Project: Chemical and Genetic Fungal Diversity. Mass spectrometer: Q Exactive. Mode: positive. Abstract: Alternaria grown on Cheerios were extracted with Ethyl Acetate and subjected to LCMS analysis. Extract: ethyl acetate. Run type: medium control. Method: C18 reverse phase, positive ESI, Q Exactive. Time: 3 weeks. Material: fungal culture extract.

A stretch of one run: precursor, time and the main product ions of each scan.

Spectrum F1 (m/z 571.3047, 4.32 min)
163.072	18
165.088	16
177.088	89
195.099	22
207.099	100
225.109	10
239.125	12
269.135	9
283.151	51
301.161	16

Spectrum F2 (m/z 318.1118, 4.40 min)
134.096	21
163.073	12
225.109	5
236.058	5
254.069	10
272.080	100
273.084	6
277.087	3
290.091	32
295.096	23

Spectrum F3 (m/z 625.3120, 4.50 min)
217.080	15
249.107	48
261.107	23
293.133	35
325.159	22
337.159	100
369.185	8
563.276	57
564.278	9
595.302	23

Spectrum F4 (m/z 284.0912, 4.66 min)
119.049	4
131.049	3
147.044	100
148.047	4
177.088	86
178.092	9
207.098	14
208.102	2
242.076	5
260.086	2

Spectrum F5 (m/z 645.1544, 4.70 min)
163.072	14
165.088	19
177.088	30
195.098	16
207.098	36
261.107	54
283.150	16
293.133	100
583.118	78
615.143	71

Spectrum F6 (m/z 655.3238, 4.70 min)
217.081	48
249.107	35
261.106	27
279.117	27
293.133	29
337.159	100
369.185	38
563.275	79
593.286	23
595.304	23

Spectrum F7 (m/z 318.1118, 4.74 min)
69.961	2
175.039	7
254.069	7
272.080	62
273.084	4
277.086	2
287.018	100
290.090	21
295.095	15
305.028	25

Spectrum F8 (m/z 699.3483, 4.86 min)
207.098	13
261.106	35
293.133	31
337.159	66
575.275	82
576.278	14
607.302	100
608.305	18
639.328	18
651.328	38

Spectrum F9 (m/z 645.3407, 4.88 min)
163.072	35
177.088	79
207.098	100
223.130	7
239.125	16
253.140	11
269.135	16
283.151	34
301.161	10
475.226	6

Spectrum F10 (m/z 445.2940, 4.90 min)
85.065	44
97.065	30
113.059	46
177.088	32
267.174	58
285.184	96
369.241	37
409.272	86
427.283	100
445.298	98

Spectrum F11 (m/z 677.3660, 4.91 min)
163.072	39
177.088	82
195.099	6
207.098	100
225.109	9
239.124	18
253.140	13
269.135	11
283.151	45
301.161	13

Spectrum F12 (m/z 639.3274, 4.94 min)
177.088	3
217.080	3
261.106	6
293.133	45
325.159	54
326.162	4
337.159	100
338.161	8
607.302	4
639.328	25

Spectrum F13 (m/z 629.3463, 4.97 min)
177.088	94
178.090	4
207.098	100
208.102	6
253.140	5
269.135	4
283.151	56
284.154	4
301.161	15
481.233	4

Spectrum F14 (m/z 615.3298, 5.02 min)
163.072	19
177.088	86
207.098	100
208.102	5
239.125	13
253.140	13
269.135	15
283.151	46
301.161	16
587.388	11

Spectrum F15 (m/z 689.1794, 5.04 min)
163.072	23
177.088	51
207.098	48
239.125	9
283.151	16
337.159	68
627.143	100
628.146	16
659.170	50
660.171	9

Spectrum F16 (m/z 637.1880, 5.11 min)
163.072	55
177.088	100
178.092	6
207.098	71
239.125	15
253.140	4
283.151	19
317.008	7
337.159	4
541.111	5

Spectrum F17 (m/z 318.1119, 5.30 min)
109.101	4
254.069	11
262.144	5
272.080	100
273.084	7
277.087	5
287.018	7
290.091	28
295.096	24
318.112	5

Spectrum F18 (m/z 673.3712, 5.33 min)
177.088	96
178.092	3
207.098	100
208.102	5
253.140	5
269.135	3
283.151	51
284.154	4
301.161	12
377.213	4

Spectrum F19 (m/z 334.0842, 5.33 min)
158.973	9
163.073	5
252.031	8
270.042	60
288.052	72
289.055	6
293.058	100
294.062	10
311.068	25
334.083	30

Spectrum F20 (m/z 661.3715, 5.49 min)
177.088	81
207.098	100
208.102	5
239.125	4
253.140	5
269.135	6
283.151	62
284.153	5
301.161	19
315.177	7

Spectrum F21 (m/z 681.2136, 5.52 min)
163.072	36
177.088	100
207.098	65
241.005	9
253.140	8
283.151	16
286.998	8
317.008	25
541.111	7
634.336	16

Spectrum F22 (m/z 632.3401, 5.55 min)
177.088	6
178.092	2
207.098	5
208.102	3
283.149	2
284.153	1
285.155	1
603.387	1
632.336	100

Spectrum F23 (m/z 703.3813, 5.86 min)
177.088	100
178.092	4
207.098	99
208.102	4
253.140	7
283.151	45
284.153	3
301.161	11
329.192	3
377.213	5

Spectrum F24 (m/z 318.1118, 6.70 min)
60.045	7
254.069	12
262.143	22
272.080	100
273.083	6
277.084	6
278.175	24
290.091	28
295.096	33
318.113	9

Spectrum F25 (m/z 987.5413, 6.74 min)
177.088	91
207.098	100
208.101	4
253.140	9
283.151	49
301.161	13
329.192	3
359.202	4
377.213	11
597.320	11

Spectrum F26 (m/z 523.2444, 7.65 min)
59.049	3
71.085	1
170.153	2
184.072	1
523.245	100

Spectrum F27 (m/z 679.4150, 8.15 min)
86.096	3
184.073	30
185.077	2
219.174	2
377.174	2
412.156	1
465.131	4
609.260	4
637.290	1
679.416	100

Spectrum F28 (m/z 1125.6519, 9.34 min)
347.094	5
365.104	2
509.146	6
521.307	7
567.187	5
683.358	2
801.546	3
845.409	31
846.413	7
1125.652	100

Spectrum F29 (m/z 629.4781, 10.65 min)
57.070	4
362.187	15
418.250	40
419.253	7
474.312	100
475.316	17
530.375	42
531.378	9
586.437	46
587.441	12

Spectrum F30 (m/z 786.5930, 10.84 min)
67.054	3
86.096	8
95.086	3
109.101	4
125.000	4
184.073	100
489.355	3
529.348	6
613.478	4
786.590	28

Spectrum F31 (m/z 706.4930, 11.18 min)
383.140	23
439.202	54
440.206	11
495.265	100
496.268	22
551.328	47
552.331	12
607.390	39
663.452	33
664.455	11

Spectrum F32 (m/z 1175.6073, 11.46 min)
176.032	24
232.094	44
412.156	30
484.213	31
912.493	47
934.474	25
935.480	27
966.499	95
967.501	25
1175.606	100

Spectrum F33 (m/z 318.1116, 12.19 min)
236.058	5
254.069	14
272.080	100
273.083	7
277.086	8
290.091	31
295.096	38
296.098	5
313.108	5
318.112	12

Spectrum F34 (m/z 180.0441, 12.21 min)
56.965	93
97.991	51
111.968	10
113.963	17
116.002	29
116.972	100
120.044	9
139.018	12
139.988	77
157.057	10

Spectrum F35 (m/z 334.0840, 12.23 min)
158.974	9
252.030	6
270.042	62
271.045	5
287.056	6
288.052	71
293.058	100
294.062	7
311.068	25
334.084	43
